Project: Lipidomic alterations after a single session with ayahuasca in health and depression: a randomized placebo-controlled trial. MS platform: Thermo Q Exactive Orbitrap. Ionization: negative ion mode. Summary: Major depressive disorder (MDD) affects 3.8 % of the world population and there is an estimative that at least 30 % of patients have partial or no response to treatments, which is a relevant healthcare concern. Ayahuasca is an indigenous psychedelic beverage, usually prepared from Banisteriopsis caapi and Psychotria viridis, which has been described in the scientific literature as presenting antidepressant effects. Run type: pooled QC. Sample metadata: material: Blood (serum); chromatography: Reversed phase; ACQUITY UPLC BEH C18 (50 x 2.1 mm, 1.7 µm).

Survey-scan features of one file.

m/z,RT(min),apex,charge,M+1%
141.0113,6.97,2.5e5,-,-
223.7984,6.97,9.6e4,-,-
572.8045,6.97,8.4e4,-,-
569.2220,6.97,7.2e4,-,-
415.2338,6.97,7.1e4,-,-
347.8783,6.97,7.0e4,-,-
435.8611,6.97,6.8e4,-,-
140.9729,6.98,1.2e5,-,-
217.0138,7.00,2.6e5,-,-
401.2182,7.00,8.9e4,-,-
285.2073,7.00,8.0e4,-,-
530.3020,7.01,1.1e5,-,-
712.3357,7.01,1.1e5,-,-
532.9816,7.01,9.8e4,-,-
591.2798,7.01,7.6e4,-,-
183.1391,7.01,6.8e4,-,-
197.1184,7.01,6.7e4,-,-
418.9131,7.01,6.5e4,-,-
540.3307,7.02,2.5e5,-,-
146.9604,7.02,1.1e5,-,-
480.3097,7.03,1.1e5,-,-
125.9000,7.03,9.9e4,-,-
157.9941,7.03,8.8e4,-,-
381.3371,7.03,8.1e4,-,-
333.1558,7.03,6.6e4,-,-
129.0194,7.06,7.7e4,-,-
412.9504,7.06,7.6e4,-,-
301.1657,7.06,7.5e4,-,-
492.2464,7.06,7.2e4,-,-
619.3002,7.06,7.1e4,-,-
257.1761,7.06,7.0e4,-,-
539.3456,7.06,6.4e4,-,-
636.3495,7.07,4.0e5,1,38
407.2826,7.07,8.0e4,-,-
372.8656,7.07,7.7e4,-,-
286.9512,7.07,7.2e4,-,-
465.2798,7.08,1.2e5,-,-
403.3065,7.08,1.1e5,-,-
300.2628,7.08,8.1e4,-,-
508.3569,7.08,7.0e4,-,-
